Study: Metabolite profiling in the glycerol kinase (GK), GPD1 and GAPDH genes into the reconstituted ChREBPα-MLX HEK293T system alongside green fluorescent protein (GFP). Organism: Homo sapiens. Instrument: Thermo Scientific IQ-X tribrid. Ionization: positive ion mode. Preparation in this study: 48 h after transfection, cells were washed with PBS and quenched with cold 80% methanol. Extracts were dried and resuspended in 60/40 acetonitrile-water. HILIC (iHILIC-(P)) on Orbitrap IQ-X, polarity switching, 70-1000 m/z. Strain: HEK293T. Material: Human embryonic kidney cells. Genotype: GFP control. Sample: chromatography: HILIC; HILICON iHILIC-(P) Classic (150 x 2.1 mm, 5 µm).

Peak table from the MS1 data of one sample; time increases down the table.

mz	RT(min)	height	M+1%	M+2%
94.933	15.21	5.6e4	-	-
788.630	15.21	5.6e4	-	-
850.630	15.21	5.5e4	-	-
506.734	15.21	5.3e4	-	-
286.836	15.21	5.3e4	-	-
468.778	15.21	5.2e4	-	-
704.648	15.21	4.9e4	-	-
530.778	15.21	4.5e4	-	-
584.682	15.21	4.4e4	-	-
346.839	15.21	4.3e4	-	-
630.735	15.21	4.2e4	-	-
628.672	15.21	4.2e4	-	-
446.796	15.21	4.1e4	-	-
568.735	15.21	4.0e4	-	-
810.612	15.21	3.9e4	-	-
666.628	15.21	3.8e4	-	-
768.646	15.21	3.4e4	-	-
218.866	15.23	6.5e5	-	-
260.858	15.23	5.3e5	-	-
420.753	15.23	4.3e5	-	-
398.771	15.23	2.9e5	-	-
138.920	15.23	2.7e5	-	-
360.815	15.23	2.1e5	-	-
482.753	15.23	1.7e5	-	-
476.719	15.23	1.6e5	-	-
422.751	15.23	1.4e5	-	-
544.754	15.23	1.4e5	-	-
520.709	15.23	1.4e5	-	-
460.771	15.23	1.2e5	-	-
606.754	15.23	1.2e5	-	-
262.856	15.23	1.1e5	-	-
560.727	15.23	1.1e5	-	-
400.769	15.23	1.0e5	-	-
644.710	15.23	9.8e4	-	-
642.647	15.23	7.8e4	-	-
302.810	15.23	7.5e4	-	-
582.710	15.23	7.5e4	-	-
478.717	15.23	7.3e4	-	-
522.707	15.23	6.8e4	-	-
766.648	15.23	6.7e4	-	-
